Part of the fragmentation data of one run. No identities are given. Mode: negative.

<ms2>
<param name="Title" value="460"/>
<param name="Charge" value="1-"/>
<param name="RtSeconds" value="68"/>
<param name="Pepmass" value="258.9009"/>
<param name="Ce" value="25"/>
<mz_array>99.924 200.828 200.858 215.817</mz_array>
<intensity_array>0.184 0.011 1.000 0.014</intensity_array>
</ms2>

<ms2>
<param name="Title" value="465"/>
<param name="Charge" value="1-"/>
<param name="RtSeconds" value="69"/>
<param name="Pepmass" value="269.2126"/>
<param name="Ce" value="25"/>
<mz_array>93.960 200.858 200.879 225.220 269.212</mz_array>
<intensity_array>0.076 0.170 0.071 0.098 1.000</intensity_array>
</ms2>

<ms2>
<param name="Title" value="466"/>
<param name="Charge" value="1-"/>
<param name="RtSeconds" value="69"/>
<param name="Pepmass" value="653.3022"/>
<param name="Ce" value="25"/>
<mz_array>107.949 122.065 127.929 256.239 285.126 445.993 555.032 653.301</mz_array>
<intensity_array>0.130 0.086 0.095 0.099 0.125 0.102 0.110 1.000</intensity_array>
</ms2>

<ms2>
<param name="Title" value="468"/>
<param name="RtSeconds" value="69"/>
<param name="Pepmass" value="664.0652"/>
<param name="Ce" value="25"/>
<mz_array>85.875 106.051 146.901 622.192 664.065</mz_array>
<intensity_array>0.075 0.070 0.077 0.090 1.000</intensity_array>
</ms2>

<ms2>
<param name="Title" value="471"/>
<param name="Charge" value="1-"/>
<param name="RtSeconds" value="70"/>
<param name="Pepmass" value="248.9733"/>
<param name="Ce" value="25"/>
<mz_array>248.919 248.931 248.973 249.016 249.027</mz_array>
<intensity_array>0.006 0.006 1.000 0.006 0.007</intensity_array>
</ms2>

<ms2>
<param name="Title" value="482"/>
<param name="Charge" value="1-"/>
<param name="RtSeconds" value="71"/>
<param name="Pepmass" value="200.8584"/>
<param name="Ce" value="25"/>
<mz_array>99.924 200.859</mz_array>
<intensity_array>0.188 1.000</intensity_array>
</ms2>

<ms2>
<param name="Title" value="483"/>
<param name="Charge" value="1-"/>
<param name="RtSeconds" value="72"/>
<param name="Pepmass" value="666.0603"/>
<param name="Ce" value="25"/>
<mz_array>275.253 286.176 589.004 666.060</mz_array>
<intensity_array>0.006 0.005 0.006 1.000</intensity_array>
</ms2>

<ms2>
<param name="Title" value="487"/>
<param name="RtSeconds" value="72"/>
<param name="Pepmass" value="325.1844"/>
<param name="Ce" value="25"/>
<mz_array>109.057 115.919 126.099 137.908 149.008 182.100 199.851 202.049 243.789 325.184</mz_array>
<intensity_array>0.032 0.038 0.035 0.034 0.039 0.043 0.113 0.031 0.035 1.000</intensity_array>
</ms2>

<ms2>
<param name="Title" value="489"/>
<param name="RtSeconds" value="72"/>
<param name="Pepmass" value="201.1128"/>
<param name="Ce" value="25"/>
<mz_array>99.924 100.925 115.920 201.112</mz_array>
<intensity_array>1.000 0.064 0.023 0.074</intensity_array>
</ms2>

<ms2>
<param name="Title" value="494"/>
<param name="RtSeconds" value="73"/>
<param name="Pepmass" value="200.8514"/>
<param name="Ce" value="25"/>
<mz_array>99.924</mz_array>
<intensity_array>1.000</intensity_array>
</ms2>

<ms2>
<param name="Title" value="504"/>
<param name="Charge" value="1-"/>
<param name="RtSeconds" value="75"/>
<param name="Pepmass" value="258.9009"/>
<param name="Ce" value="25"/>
<mz_array>99.924 200.858 215.817</mz_array>
<intensity_array>0.190 1.000 0.014</intensity_array>
</ms2>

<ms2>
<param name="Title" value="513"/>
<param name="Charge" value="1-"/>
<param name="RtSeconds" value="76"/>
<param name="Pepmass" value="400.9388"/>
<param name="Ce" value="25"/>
<mz_array>95.549 96.407 97.479 107.437 115.919 144.923 264.859</mz_array>
<intensity_array>0.300 0.335 0.507 0.339 1.000 0.792 0.356</intensity_array>
</ms2>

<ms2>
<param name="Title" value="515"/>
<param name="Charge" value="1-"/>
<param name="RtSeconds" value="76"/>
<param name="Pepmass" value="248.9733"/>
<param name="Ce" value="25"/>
<mz_array>248.919 248.931 248.973 249.016 249.027</mz_array>
<intensity_array>0.007 0.005 1.000 0.006 0.007</intensity_array>
</ms2>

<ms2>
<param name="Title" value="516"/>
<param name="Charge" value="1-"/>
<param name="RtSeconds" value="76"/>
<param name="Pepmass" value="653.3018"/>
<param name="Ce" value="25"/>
<mz_array>78.957 259.935 280.904 285.126 653.302</mz_array>
<intensity_array>0.068 0.029 0.042 0.078 1.000</intensity_array>
</ms2>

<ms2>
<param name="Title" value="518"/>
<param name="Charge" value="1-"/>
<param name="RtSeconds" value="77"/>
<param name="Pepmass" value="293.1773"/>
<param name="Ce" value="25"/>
<mz_array>86.022 102.879 220.146 221.154 236.105 293.180</mz_array>
<intensity_array>0.037 0.043 0.075 0.298 0.441 1.000</intensity_array>
</ms2>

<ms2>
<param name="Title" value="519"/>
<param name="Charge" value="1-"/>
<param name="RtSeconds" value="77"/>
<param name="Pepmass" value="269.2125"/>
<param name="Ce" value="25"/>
<mz_array>137.862 200.859 269.213</mz_array>
<intensity_array>0.086 0.110 1.000</intensity_array>
</ms2>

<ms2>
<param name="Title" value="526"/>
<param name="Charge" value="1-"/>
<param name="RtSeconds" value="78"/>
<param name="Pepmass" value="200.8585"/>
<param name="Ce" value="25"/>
<mz_array>99.924 139.112 200.859</mz_array>
<intensity_array>0.210 0.005 1.000</intensity_array>
</ms2>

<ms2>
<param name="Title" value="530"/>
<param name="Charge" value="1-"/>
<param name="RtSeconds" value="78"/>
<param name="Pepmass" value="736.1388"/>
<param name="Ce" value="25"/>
<mz_array>205.248 249.153 403.882 736.137</mz_array>
<intensity_array>0.085 0.080 0.092 1.000</intensity_array>
</ms2>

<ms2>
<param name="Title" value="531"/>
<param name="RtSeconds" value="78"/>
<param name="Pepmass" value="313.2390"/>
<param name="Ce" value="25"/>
<mz_array>75.007 100.932 115.919 144.923 200.859 222.841 232.925 313.240</mz_array>
<intensity_array>0.319 0.373 1.000 0.778 0.301 0.157 0.117 0.485</intensity_array>
</ms2>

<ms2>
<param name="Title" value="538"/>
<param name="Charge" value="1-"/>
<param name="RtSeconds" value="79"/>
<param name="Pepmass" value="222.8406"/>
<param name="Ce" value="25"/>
<mz_array>99.924 126.927 199.850 222.840</mz_array>
<intensity_array>0.221 0.013 0.375 1.000</intensity_array>
</ms2>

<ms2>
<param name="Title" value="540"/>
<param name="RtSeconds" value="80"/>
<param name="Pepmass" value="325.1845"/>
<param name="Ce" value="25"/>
<mz_array>113.925 144.922 174.955 199.851 213.134 220.846 325.184</mz_array>
<intensity_array>0.041 0.044 0.045 0.088 0.045 0.047 1.000</intensity_array>
</ms2>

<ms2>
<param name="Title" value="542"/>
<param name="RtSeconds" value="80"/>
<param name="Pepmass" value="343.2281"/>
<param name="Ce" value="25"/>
<mz_array>99.924 100.932 115.919 117.917 158.974 206.896 224.840 225.800 227.122 283.962</mz_array>
<intensity_array>0.158 0.191 1.000 0.156 0.167 0.291 0.717 0.213 0.173 0.146</intensity_array>
</ms2>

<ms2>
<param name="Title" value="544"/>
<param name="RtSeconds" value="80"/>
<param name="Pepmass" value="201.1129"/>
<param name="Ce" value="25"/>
<mz_array>99.924 100.925 139.113 201.113</mz_array>
<intensity_array>1.000 0.056 0.030 0.087</intensity_array>
</ms2>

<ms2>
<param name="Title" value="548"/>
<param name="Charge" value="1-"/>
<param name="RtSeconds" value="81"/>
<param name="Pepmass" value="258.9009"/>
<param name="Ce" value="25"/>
<mz_array>99.924 199.850 200.858</mz_array>
<intensity_array>0.196 0.011 1.000</intensity_array>
</ms2>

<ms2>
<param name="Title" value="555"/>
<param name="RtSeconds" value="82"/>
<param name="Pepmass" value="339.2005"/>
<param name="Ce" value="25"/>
<mz_array>113.925 115.919 156.980 158.189 158.975 163.924 165.007 220.847 238.180 339.200</mz_array>
<intensity_array>0.081 0.093 0.099 0.048 0.076 0.046 0.043 0.253 0.047 1.000</intensity_array>
</ms2>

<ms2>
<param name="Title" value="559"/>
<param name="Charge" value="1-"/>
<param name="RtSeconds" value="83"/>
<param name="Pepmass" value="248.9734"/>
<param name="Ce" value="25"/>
<mz_array>248.919 248.931 248.973 249.016 249.027</mz_array>
<intensity_array>0.007 0.005 1.000 0.006 0.007</intensity_array>
</ms2>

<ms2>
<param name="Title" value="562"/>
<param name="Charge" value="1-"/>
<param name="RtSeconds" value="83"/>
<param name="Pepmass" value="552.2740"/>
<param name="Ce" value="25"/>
<mz_array>89.076 140.938 283.242 327.233</mz_array>
<intensity_array>0.354 0.407 0.538 1.000</intensity_array>
</ms2>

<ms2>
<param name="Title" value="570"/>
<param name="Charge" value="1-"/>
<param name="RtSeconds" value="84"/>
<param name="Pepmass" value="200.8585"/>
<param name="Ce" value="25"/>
<mz_array>99.924 115.920 139.112 200.859</mz_array>
<intensity_array>0.190 0.006 0.007 1.000</intensity_array>
</ms2>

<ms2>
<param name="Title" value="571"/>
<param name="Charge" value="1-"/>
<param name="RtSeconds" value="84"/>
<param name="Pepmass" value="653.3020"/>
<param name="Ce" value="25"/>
<mz_array>78.957 248.294 285.127 447.134 653.302</mz_array>
<intensity_array>0.090 0.045 0.081 0.073 1.000</intensity_array>
</ms2>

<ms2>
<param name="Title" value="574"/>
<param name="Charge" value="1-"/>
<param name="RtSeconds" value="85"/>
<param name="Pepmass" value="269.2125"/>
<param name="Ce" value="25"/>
<mz_array>75.876 78.038 152.851 190.129 200.881 217.047 255.940 269.212</mz_array>
<intensity_array>0.079 0.087 0.093 0.093 0.177 0.092 0.077 1.000</intensity_array>
</ms2>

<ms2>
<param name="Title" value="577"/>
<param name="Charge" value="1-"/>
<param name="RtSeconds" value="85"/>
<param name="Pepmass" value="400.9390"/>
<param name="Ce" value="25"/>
<mz_array>80.000 87.971 91.876 115.919 126.024 191.103 223.190</mz_array>
<intensity_array>0.798 0.782 0.893 0.965 1.000 0.778 0.798</intensity_array>
</ms2>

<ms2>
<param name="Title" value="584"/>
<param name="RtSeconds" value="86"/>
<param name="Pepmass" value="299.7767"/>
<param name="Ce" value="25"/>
<mz_array>91.059 111.937 199.850 299.777</mz_array>
<intensity_array>0.060 0.062 0.440 1.000</intensity_array>
</ms2>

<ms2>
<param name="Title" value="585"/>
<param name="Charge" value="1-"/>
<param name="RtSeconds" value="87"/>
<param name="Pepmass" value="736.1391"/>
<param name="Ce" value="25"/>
<mz_array>76.216 84.563 97.479 98.641 105.185 107.308 222.486 454.852 702.646 736.136</mz_array>
<intensity_array>0.072 0.080 0.232 0.064 0.065 0.067 0.063 0.083 0.083 1.000</intensity_array>
</ms2>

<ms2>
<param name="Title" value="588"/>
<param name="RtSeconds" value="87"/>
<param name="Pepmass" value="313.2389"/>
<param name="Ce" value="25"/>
<mz_array>75.007 100.932 100.938 115.919 117.935 144.922 180.165 200.858 269.211 313.239</mz_array>
<intensity_array>0.386 0.454 0.095 1.000 0.106 0.622 0.115 0.168 0.115 0.324</intensity_array>
</ms2>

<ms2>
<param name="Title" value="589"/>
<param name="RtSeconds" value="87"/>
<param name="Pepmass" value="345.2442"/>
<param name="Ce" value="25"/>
<mz_array>226.798 235.850 251.985 327.232 345.239</mz_array>
<intensity_array>1.000 0.720 0.741 0.863 0.767</intensity_array>
</ms2>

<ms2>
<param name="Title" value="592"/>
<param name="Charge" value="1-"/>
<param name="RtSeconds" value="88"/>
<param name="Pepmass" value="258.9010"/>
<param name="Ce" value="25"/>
<mz_array>99.924 200.828 200.858 215.816</mz_array>
<intensity_array>0.194 0.013 1.000 0.015</intensity_array>
</ms2>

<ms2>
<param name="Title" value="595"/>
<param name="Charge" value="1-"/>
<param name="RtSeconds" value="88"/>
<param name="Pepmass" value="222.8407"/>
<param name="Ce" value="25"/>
<mz_array>99.924 199.850 222.840</mz_array>
<intensity_array>0.200 0.344 1.000</intensity_array>
</ms2>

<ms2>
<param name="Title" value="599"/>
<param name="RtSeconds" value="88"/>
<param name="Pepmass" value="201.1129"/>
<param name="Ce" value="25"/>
<mz_array>75.007 99.924 100.925 115.919 139.112 183.103 201.112</mz_array>
<intensity_array>0.022 1.000 0.059 0.024 0.033 0.026 0.112</intensity_array>
</ms2>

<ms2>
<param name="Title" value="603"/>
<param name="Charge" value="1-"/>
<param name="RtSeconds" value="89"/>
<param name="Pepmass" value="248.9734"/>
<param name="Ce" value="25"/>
<mz_array>248.919 248.973 249.026</mz_array>
<intensity_array>0.007 1.000 0.008</intensity_array>
</ms2>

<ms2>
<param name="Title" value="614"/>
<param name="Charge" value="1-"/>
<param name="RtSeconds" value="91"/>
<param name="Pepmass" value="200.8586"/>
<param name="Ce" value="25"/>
<mz_array>99.924 115.919 139.112 200.859</mz_array>
<intensity_array>0.191 0.006 0.008 1.000</intensity_array>
</ms2>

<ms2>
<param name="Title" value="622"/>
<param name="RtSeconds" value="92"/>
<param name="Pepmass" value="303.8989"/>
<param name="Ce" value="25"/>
<mz_array>88.426 97.477 97.625 125.763 135.011 139.402 164.287 165.066 177.649</mz_array>
<intensity_array>0.396 1.000 0.367 0.400 0.428 0.454 0.449 0.388 0.382</intensity_array>
</ms2>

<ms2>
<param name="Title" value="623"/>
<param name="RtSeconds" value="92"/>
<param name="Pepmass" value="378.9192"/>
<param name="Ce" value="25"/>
<mz_array>81.863 90.440 97.477 109.463 138.959 174.955 199.846</mz_array>
<intensity_array>0.191 0.189 0.289 0.152 0.163 1.000 0.168</intensity_array>
</ms2>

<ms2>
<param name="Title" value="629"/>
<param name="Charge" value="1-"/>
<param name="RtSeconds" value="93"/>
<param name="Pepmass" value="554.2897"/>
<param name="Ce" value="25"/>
<mz_array>80.315 97.478 101.185 103.635 129.813 145.139 208.656 329.248</mz_array>
<intensity_array>0.192 0.354 0.179 0.197 0.205 0.221 0.192 1.000</intensity_array>
</ms2>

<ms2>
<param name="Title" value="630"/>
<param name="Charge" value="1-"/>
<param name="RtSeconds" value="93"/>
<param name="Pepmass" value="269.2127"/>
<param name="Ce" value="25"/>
<mz_array>97.479 99.409 120.738 139.493 200.881 269.212</mz_array>
<intensity_array>0.085 0.064 0.068 0.071 0.111 1.000</intensity_array>
</ms2>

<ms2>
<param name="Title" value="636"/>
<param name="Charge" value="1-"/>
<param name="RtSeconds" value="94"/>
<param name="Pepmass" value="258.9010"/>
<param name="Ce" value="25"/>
<mz_array>99.924 199.851 200.828 200.858 215.816</mz_array>
<intensity_array>0.186 0.011 0.016 1.000 0.020</intensity_array>
</ms2>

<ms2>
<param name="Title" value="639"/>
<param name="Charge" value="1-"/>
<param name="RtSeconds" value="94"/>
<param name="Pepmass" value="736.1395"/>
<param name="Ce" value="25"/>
<mz_array>114.914 346.664 384.441 692.908 736.139</mz_array>
<intensity_array>0.075 0.103 0.079 0.098 1.000</intensity_array>
</ms2>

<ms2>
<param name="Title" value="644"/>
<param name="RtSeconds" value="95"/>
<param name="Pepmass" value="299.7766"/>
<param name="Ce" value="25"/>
<mz_array>118.953 187.941 199.851 299.777</mz_array>
<intensity_array>0.139 0.151 0.531 1.000</intensity_array>
</ms2>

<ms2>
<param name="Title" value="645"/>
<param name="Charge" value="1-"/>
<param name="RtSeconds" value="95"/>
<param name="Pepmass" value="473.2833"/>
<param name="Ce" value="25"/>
<mz_array>96.863 129.070 252.844 473.282</mz_array>
<intensity_array>0.063 0.064 0.064 1.000</intensity_array>
</ms2>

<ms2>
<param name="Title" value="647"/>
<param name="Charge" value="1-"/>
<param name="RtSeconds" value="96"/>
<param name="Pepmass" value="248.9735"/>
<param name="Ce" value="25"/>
<mz_array>248.919 248.973 249.016 249.027</mz_array>
<intensity_array>0.007 1.000 0.007 0.007</intensity_array>
</ms2>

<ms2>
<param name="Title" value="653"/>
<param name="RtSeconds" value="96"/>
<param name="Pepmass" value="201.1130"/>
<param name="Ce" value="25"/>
<mz_array>99.924 100.925 115.919 139.112 201.113</mz_array>
<intensity_array>1.000 0.064 0.039 0.066 0.190</intensity_array>
</ms2>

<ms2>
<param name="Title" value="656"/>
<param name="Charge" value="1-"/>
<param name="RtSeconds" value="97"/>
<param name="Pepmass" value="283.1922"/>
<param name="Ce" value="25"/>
<mz_array>77.025 92.871 283.192</mz_array>
<intensity_array>0.331 0.262 1.000</intensity_array>
</ms2>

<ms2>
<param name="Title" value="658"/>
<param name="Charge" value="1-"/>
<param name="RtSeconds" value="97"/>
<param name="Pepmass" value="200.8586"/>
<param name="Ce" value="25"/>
<mz_array>99.924 115.920 139.112 183.103 200.859</mz_array>
<intensity_array>0.197 0.008 0.012 0.010 1.000</intensity_array>
</ms2>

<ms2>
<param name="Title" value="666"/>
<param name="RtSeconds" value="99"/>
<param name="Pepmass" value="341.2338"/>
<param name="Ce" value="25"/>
<mz_array>75.007 99.924 100.932 115.919 116.927 158.975 199.850 222.841 223.841 297.245</mz_array>
<intensity_array>0.036 0.051 0.274 0.656 0.048 0.673 0.056 1.000 0.126 0.181</intensity_array>
</ms2>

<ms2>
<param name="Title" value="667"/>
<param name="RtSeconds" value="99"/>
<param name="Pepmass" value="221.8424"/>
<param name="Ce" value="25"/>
<mz_array>91.002 123.900 154.061 162.838 184.812 199.851 221.843</mz_array>
<intensity_array>0.083 0.100 0.200 0.271 0.082 0.101 1.000</intensity_array>
</ms2>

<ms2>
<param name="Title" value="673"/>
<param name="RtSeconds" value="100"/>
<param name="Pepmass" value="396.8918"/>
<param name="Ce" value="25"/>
<mz_array>90.932 146.922 174.826 192.929 199.939 257.837 297.080 359.423</mz_array>
<intensity_array>0.330 1.000 0.352 0.776 0.308 0.301 0.349 0.369</intensity_array>
</ms2>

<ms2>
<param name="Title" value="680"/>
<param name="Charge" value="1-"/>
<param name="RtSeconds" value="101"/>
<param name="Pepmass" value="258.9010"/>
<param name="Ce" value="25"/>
<mz_array>99.924 146.938 199.850 200.829 200.858 215.818</mz_array>
<intensity_array>0.176 0.010 0.015 0.017 1.000 0.014</intensity_array>
</ms2>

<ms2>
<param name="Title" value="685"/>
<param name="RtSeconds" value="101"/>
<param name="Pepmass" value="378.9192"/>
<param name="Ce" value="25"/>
<mz_array>77.792 84.601 88.544 157.843 174.956 230.562 234.200 267.352</mz_array>
<intensity_array>0.110 0.118 0.132 0.130 1.000 0.137 0.123 0.112</intensity_array>
</ms2>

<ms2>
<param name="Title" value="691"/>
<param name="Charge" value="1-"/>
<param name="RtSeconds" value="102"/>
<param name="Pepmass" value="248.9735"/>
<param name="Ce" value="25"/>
<mz_array>112.984 248.973</mz_array>
<intensity_array>0.006 1.000</intensity_array>
</ms2>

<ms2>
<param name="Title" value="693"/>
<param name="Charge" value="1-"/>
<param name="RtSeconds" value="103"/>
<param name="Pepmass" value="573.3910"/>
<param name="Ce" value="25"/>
<mz_array>121.127 288.293 361.210 513.372 550.381</mz_array>
<intensity_array>0.047 1.000 0.056 0.325 0.052</intensity_array>
</ms2>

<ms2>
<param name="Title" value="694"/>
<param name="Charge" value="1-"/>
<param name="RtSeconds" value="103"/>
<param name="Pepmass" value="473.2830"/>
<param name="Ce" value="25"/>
<mz_array>129.953 147.818 242.119 473.282</mz_array>
<intensity_array>0.045 0.050 0.048 1.000</intensity_array>
</ms2>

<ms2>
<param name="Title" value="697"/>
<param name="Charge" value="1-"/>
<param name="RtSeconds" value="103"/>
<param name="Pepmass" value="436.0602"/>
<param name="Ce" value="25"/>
<mz_array>99.882 103.973 223.275 391.063 436.065</mz_array>
<intensity_array>0.119 0.114 0.128 1.000 0.154</intensity_array>
</ms2>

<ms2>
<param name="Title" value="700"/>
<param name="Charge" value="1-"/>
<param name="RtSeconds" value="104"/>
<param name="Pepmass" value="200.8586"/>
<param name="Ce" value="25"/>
<mz_array>99.924 115.919 139.112 183.102 200.859</mz_array>
<intensity_array>0.201 0.010 0.015 0.006 1.000</intensity_array>
</ms2>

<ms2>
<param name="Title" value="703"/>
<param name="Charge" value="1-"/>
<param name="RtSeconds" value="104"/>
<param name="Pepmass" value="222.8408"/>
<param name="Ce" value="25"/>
<mz_array>99.925 162.893 199.851 222.840</mz_array>
<intensity_array>0.226 0.037 0.362 1.000</intensity_array>
</ms2>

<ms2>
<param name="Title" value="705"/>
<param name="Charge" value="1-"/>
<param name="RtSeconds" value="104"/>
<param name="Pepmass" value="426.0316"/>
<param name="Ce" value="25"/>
<mz_array>96.033 97.935 338.719 364.118 426.031</mz_array>
<intensity_array>0.107 0.112 0.117 0.118 1.000</intensity_array>
</ms2>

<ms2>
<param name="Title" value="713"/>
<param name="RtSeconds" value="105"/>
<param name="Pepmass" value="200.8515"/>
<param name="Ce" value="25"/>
<mz_array>97.028 99.924 115.920 139.112 157.088 183.102 190.909</mz_array>
<intensity_array>0.035 1.000 0.032 0.117 0.028 0.040 0.026</intensity_array>
</ms2>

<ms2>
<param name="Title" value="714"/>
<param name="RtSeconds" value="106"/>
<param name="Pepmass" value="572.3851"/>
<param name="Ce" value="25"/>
<mz_array>97.480 165.571 287.286 512.361</mz_array>
<intensity_array>0.527 0.166 1.000 0.638</intensity_array>
</ms2>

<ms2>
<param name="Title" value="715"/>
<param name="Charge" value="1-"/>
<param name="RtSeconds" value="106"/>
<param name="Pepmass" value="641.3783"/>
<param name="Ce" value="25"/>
<mz_array>82.442 97.477 97.483 112.984 131.564 526.969</mz_array>
<intensity_array>0.076 0.334 0.092 1.000 0.082 0.105</intensity_array>
</ms2>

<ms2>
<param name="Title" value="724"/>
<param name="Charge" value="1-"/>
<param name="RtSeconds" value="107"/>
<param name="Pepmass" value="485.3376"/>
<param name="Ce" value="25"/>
<mz_array>134.865 140.011 214.049 280.937 288.260 288.293 404.128 485.340</mz_array>
<intensity_array>0.019 0.027 0.021 0.028 0.039 1.000 0.022 0.128</intensity_array>
</ms2>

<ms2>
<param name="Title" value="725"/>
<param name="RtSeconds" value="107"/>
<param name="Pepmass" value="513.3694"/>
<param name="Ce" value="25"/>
<mz_array>168.042 224.069 242.080 288.293 513.369</mz_array>
<intensity_array>0.012 0.099 0.025 1.000 0.260</intensity_array>
</ms2>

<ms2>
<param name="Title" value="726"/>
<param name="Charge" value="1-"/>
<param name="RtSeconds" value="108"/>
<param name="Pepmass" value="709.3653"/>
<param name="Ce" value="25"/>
<mz_array>112.984 116.049 440.015 534.088 542.046</mz_array>
<intensity_array>1.000 0.048 0.053 0.054 0.053</intensity_array>
</ms2>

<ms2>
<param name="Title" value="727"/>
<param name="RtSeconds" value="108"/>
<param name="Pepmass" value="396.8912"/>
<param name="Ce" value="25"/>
<mz_array>76.270 97.475 97.482 146.923 188.545 192.929 241.843</mz_array>
<intensity_array>0.225 0.732 0.622 0.702 0.285 1.000 0.301</intensity_array>
</ms2>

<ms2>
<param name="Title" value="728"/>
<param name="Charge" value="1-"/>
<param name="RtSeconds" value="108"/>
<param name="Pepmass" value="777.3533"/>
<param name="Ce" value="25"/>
<mz_array>112.984 180.972 363.966 431.196 698.289</mz_array>
<intensity_array>1.000 0.088 0.082 0.081 0.082</intensity_array>
</ms2>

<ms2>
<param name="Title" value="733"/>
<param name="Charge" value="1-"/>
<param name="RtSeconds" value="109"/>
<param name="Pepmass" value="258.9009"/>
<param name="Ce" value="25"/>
<mz_array>99.924 172.161 200.830 200.858 215.816</mz_array>
<intensity_array>0.169 0.020 0.032 1.000 0.035</intensity_array>
</ms2>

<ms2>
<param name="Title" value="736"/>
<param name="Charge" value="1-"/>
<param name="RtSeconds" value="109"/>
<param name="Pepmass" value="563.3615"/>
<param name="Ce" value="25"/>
<mz_array>205.944 256.204 288.294 295.850 370.757 513.370</mz_array>
<intensity_array>0.145 0.156 1.000 0.150 0.168 0.872</intensity_array>
</ms2>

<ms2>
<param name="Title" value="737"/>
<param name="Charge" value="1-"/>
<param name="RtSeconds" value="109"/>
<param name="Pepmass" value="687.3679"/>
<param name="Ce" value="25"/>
<mz_array>100.932 115.919 158.975 270.040 437.184 487.664 489.968</mz_array>
<intensity_array>0.402 0.838 1.000 0.090 0.091 0.097 0.089</intensity_array>
</ms2>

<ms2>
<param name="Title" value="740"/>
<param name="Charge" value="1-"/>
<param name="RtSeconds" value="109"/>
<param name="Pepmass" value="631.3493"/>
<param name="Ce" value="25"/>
<mz_array>85.041 102.956 308.244 432.279</mz_array>
<intensity_array>0.120 1.000 0.132 0.143</intensity_array>
</ms2>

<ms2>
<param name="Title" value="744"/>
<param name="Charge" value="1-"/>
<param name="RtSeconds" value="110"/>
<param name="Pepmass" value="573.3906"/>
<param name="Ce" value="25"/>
<mz_array>224.069 242.081 288.293 513.369</mz_array>
<intensity_array>0.083 0.026 1.000 0.832</intensity_array>
</ms2>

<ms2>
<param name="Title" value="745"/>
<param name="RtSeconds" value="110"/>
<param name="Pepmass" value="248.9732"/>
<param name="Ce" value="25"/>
<mz_array>248.919 248.973 249.027</mz_array>
<intensity_array>0.007 1.000 0.006</intensity_array>
</ms2>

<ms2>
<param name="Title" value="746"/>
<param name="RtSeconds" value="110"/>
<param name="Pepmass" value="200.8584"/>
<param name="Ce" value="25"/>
<mz_array>75.007 97.028 99.924 111.911 139.112 157.123 183.103 200.859</mz_array>
<intensity_array>0.016 0.015 0.177 0.009 0.031 0.015 0.019 1.000</intensity_array>
</ms2>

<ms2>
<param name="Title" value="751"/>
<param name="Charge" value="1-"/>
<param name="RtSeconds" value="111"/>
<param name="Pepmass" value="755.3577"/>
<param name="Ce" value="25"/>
<mz_array>100.932 115.919 125.108 158.975 161.076 446.922 466.460 466.718 588.643 634.941</mz_array>
<intensity_array>0.206 0.385 0.148 1.000 0.135 0.155 0.135 0.128 0.141 0.156</intensity_array>
</ms2>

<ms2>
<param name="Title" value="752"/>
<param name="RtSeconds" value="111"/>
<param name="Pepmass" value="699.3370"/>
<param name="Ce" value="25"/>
<mz_array>102.956 258.964 318.151 407.330 649.495</mz_array>
<intensity_array>1.000 0.126 0.121 0.126 0.142</intensity_array>
</ms2>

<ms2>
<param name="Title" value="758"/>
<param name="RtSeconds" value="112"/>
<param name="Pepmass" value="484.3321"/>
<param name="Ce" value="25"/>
<mz_array>104.868 120.989 143.987 187.220 196.037 287.286 411.870 484.332</mz_array>
<intensity_array>0.064 0.060 0.063 0.070 0.133 1.000 0.068 0.190</intensity_array>
</ms2>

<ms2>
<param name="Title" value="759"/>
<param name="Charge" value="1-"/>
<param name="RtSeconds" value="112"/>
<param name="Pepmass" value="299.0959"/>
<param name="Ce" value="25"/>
<mz_array>99.924 115.919 116.927 154.117 177.194 222.840 299.096</mz_array>
<intensity_array>0.195 0.265 0.649 0.138 0.139 0.184 1.000</intensity_array>
</ms2>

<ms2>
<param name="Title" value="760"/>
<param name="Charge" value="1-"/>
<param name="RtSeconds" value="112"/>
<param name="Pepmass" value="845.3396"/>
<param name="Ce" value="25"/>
<mz_array>79.022 81.092 87.057 112.984 178.901 248.961 525.885 615.451</mz_array>
<intensity_array>0.095 0.092 0.109 1.000 0.126 0.221 0.112 0.104</intensity_array>
</ms2>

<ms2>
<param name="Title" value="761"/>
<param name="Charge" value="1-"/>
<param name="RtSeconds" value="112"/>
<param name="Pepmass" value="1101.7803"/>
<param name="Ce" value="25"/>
<mz_array>212.859 224.922 288.292 384.193 513.369 709.248</mz_array>
<intensity_array>0.086 0.073 0.344 0.069 1.000 0.085</intensity_array>
</ms2>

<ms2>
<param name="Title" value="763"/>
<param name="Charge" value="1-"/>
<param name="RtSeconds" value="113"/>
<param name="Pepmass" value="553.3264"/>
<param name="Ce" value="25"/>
<mz_array>97.475 97.481 195.234 288.293 485.337</mz_array>
<intensity_array>0.177 0.207 0.083 1.000 0.575</intensity_array>
</ms2>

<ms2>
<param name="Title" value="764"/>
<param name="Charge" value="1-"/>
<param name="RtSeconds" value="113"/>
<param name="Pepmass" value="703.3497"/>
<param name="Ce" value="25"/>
<mz_array>93.054 105.920 146.960 157.138 174.955 277.040 522.955 580.521 580.614 600.734</mz_array>
<intensity_array>0.139 0.146 0.270 0.125 1.000 0.134 0.127 0.300 0.292 0.126</intensity_array>
</ms2>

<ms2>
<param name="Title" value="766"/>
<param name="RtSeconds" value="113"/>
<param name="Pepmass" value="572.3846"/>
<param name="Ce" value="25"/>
<mz_array>224.069 227.038 257.977 287.286 338.974 512.363 541.144</mz_array>
<intensity_array>0.087 0.028 0.027 1.000 0.024 0.866 0.025</intensity_array>
</ms2>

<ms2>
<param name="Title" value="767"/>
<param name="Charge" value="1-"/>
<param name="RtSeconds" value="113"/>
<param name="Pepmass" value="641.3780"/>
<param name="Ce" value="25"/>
<mz_array>112.984 138.144 198.243 210.009 456.069 507.727 513.367</mz_array>
<intensity_array>1.000 0.015 0.016 0.017 0.016 0.018 0.026</intensity_array>
</ms2>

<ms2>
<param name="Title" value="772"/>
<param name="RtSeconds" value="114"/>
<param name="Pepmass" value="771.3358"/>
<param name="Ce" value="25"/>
<mz_array>97.114 142.120 174.955 242.944 299.184 415.447 562.866</mz_array>
<intensity_array>0.154 0.152 1.000 0.242 0.159 0.169 0.177</intensity_array>
</ms2>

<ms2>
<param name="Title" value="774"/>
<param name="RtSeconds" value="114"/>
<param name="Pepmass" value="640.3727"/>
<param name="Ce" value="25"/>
<mz_array>81.036 112.984 153.068 165.002 212.253 222.742 233.157 590.466</mz_array>
<intensity_array>0.318 1.000 0.419 0.501 0.355 0.360 0.380 0.435</intensity_array>
</ms2>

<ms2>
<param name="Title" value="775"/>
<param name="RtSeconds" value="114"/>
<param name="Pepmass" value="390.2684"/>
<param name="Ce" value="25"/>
<mz_array>97.480 137.276 144.695 159.053 163.859 185.626 390.269</mz_array>
<intensity_array>0.135 0.107 0.094 0.106 0.094 0.083 1.000</intensity_array>
</ms2>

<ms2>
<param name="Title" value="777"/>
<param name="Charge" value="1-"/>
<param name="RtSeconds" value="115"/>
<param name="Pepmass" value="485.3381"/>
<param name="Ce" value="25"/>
<mz_array>140.011 196.037 214.048 288.293 485.338</mz_array>
<intensity_array>0.014 0.097 0.026 1.000 0.302</intensity_array>
</ms2>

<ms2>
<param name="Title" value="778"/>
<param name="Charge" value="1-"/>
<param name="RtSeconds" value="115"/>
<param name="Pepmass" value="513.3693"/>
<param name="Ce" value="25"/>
<mz_array>224.069 242.080 288.293 513.369</mz_array>
<intensity_array>0.100 0.023 1.000 0.303</intensity_array>
</ms2>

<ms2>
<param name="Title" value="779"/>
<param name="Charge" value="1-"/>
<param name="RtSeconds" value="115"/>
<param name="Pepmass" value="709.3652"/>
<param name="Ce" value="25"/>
<mz_array>112.984 180.972 221.139 232.983</mz_array>
<intensity_array>1.000 0.073 0.033 0.032</intensity_array>
</ms2>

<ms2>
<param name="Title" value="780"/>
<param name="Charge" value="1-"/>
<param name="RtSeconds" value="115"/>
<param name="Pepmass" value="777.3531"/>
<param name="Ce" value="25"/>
<mz_array>78.777 97.475 103.517 112.984 235.674 286.803 455.186</mz_array>
<intensity_array>0.061 0.156 0.059 1.000 0.072 0.068 0.080</intensity_array>
</ms2>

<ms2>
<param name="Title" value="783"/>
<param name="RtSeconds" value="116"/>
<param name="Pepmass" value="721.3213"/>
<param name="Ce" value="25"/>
<mz_array>102.071 138.951 146.922 192.929 318.177 347.148 688.023</mz_array>
<intensity_array>0.478 0.431 1.000 0.756 0.500 0.492 0.503</intensity_array>
</ms2>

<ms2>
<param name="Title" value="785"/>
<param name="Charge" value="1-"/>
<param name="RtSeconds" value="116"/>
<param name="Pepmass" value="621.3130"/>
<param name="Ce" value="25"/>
<mz_array>102.070 108.052 288.294 451.127 485.338 510.231</mz_array>
<intensity_array>0.103 0.126 0.687 0.153 1.000 0.120</intensity_array>
</ms2>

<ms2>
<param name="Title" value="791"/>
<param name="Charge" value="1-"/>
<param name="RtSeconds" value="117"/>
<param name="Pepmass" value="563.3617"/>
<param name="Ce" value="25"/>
<mz_array>99.000 183.962 206.040 269.727 283.210 288.292 416.226 431.767 513.369</mz_array>
<intensity_array>0.405 0.392 0.354 0.400 0.410 0.631 0.374 0.362 1.000</intensity_array>
</ms2>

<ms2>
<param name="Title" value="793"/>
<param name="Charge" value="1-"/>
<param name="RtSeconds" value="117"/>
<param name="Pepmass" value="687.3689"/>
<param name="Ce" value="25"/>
<mz_array>100.026 100.932 115.920 158.974</mz_array>
<intensity_array>0.148 0.325 0.919 1.000</intensity_array>
</ms2>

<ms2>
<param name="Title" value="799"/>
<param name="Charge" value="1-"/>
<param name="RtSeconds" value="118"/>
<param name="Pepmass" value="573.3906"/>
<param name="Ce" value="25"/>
<mz_array>224.069 242.080 288.293 288.326 289.689 310.380 473.124 513.369 513.432</mz_array>
<intensity_array>0.089 0.031 1.000 0.012 0.012 0.012 0.014 0.802 0.017</intensity_array>
</ms2>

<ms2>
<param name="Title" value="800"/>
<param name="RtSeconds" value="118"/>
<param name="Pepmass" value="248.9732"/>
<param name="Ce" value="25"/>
<mz_array>248.919 248.973 249.027</mz_array>
<intensity_array>0.007 1.000 0.007</intensity_array>
</ms2>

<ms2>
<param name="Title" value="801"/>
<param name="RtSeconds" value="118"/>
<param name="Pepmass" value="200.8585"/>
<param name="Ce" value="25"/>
<mz_array>97.028 99.924 100.932 115.919 139.112 156.896 157.087 183.102 200.859</mz_array>
<intensity_array>0.007 0.224 0.009 0.017 0.023 0.007 0.011 0.015 1.000</intensity_array>
</ms2>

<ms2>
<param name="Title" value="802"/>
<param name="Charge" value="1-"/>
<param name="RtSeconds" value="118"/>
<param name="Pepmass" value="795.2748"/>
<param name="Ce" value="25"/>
<mz_array>100.932 115.919 129.173 158.974 197.923 296.315 477.028</mz_array>
<intensity_array>0.296 0.979 0.117 1.000 0.119 0.122 0.165</intensity_array>
</ms2>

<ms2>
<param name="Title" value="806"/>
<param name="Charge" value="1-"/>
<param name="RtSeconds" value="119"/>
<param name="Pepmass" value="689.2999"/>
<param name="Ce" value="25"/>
<mz_array>97.477 288.292 318.301 485.339</mz_array>
<intensity_array>0.896 0.979 0.261 1.000</intensity_array>
</ms2>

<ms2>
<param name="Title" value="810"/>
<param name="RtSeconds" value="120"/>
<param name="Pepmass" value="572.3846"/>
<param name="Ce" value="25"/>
<mz_array>121.993 219.788 287.286 340.098 481.420 512.365</mz_array>
<intensity_array>0.107 0.106 1.000 0.136 0.119 0.768</intensity_array>
</ms2>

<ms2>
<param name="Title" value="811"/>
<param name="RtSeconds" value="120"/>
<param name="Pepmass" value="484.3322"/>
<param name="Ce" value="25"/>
<mz_array>196.038 287.286 349.173 355.338 484.330</mz_array>
<intensity_array>0.069 1.000 0.041 0.046 0.350</intensity_array>
</ms2>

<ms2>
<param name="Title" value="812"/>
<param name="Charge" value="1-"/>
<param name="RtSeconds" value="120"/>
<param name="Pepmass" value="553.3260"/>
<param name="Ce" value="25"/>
<mz_array>135.033 157.060 288.260 288.292 464.430 485.338 516.453</mz_array>
<intensity_array>0.046 0.048 0.056 1.000 0.046 0.709 0.056</intensity_array>
</ms2>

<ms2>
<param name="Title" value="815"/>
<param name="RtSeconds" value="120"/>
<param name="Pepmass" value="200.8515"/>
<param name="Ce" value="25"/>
<mz_array>80.877 97.028 99.924 115.919 139.076 139.112 143.107 157.087 183.103</mz_array>
<intensity_array>0.030 0.043 1.000 0.079 0.039 0.103 0.051 0.041 0.043</intensity_array>
</ms2>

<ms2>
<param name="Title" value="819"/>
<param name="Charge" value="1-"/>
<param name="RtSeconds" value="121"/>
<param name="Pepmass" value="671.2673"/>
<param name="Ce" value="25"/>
<mz_array>115.115 263.891 580.549 628.797</mz_array>
<intensity_array>0.284 0.269 1.000 0.267</intensity_array>
</ms2>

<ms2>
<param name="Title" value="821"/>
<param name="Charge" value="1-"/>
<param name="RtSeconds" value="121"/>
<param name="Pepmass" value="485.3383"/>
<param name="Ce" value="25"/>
<mz_array>140.011 196.037 214.048 288.293 485.338</mz_array>
<intensity_array>0.017 0.095 0.020 1.000 0.306</intensity_array>
</ms2>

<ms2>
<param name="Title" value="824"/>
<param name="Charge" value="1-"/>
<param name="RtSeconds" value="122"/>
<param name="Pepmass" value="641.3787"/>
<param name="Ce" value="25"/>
<mz_array>98.135 112.984 177.904 223.192</mz_array>
<intensity_array>0.117 1.000 0.127 0.137</intensity_array>
</ms2>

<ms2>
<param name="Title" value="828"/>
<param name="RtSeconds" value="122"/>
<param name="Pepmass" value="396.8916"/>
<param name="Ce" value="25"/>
<mz_array>90.932 100.537 113.374 119.732 125.641 146.922 192.928 200.343</mz_array>
<intensity_array>0.266 0.284 0.301 0.282 0.289 0.699 1.000 0.260</intensity_array>
</ms2>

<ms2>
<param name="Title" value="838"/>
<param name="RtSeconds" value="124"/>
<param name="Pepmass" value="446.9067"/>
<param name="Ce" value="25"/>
<mz_array>79.442 88.248 95.260 97.476 97.481 100.367 174.955 242.943</mz_array>
<intensity_array>0.148 0.162 0.144 0.170 0.306 0.153 1.000 0.253</intensity_array>
</ms2>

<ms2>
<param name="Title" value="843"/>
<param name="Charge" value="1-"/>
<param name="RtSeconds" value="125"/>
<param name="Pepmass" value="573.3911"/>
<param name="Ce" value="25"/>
<mz_array>98.952 224.068 275.060 288.293 412.994 482.564 513.369 518.588</mz_array>
<intensity_array>0.051 0.135 0.053 0.996 0.057 0.059 1.000 0.054</intensity_array>
</ms2>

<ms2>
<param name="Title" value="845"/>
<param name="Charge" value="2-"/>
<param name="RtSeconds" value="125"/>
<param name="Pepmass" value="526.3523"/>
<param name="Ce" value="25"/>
<mz_array>97.477 109.942 119.604 222.711 250.939 466.331 577.426 742.132</mz_array>
<intensity_array>0.107 0.072 0.064 0.073 0.065 1.000 0.076 0.075</intensity_array>
</ms2>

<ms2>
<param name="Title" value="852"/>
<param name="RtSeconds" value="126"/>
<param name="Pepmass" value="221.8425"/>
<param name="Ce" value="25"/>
<mz_array>123.901 150.182 162.838 221.843</mz_array>
<intensity_array>0.102 0.072 0.153 1.000</intensity_array>
</ms2>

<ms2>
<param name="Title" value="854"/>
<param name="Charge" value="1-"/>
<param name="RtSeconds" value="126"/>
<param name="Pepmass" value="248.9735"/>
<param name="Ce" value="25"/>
<mz_array>112.984 248.973</mz_array>
<intensity_array>0.007 1.000</intensity_array>
</ms2>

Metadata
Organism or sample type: Homo sapiens
Mass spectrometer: Thermo Q Exactive Orbitrap
Preparation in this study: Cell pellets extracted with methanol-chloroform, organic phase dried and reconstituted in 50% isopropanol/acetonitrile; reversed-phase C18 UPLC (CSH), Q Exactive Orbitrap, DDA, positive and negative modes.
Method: negative ion mode
Medium: DMEM with 10% fetal bovine serum
Extract: methanol-chloroform lipid extraction
Genotype: STBD1 knockdown (shSTBD1)
Strain: RCC4
Material: renal cancer cells
Data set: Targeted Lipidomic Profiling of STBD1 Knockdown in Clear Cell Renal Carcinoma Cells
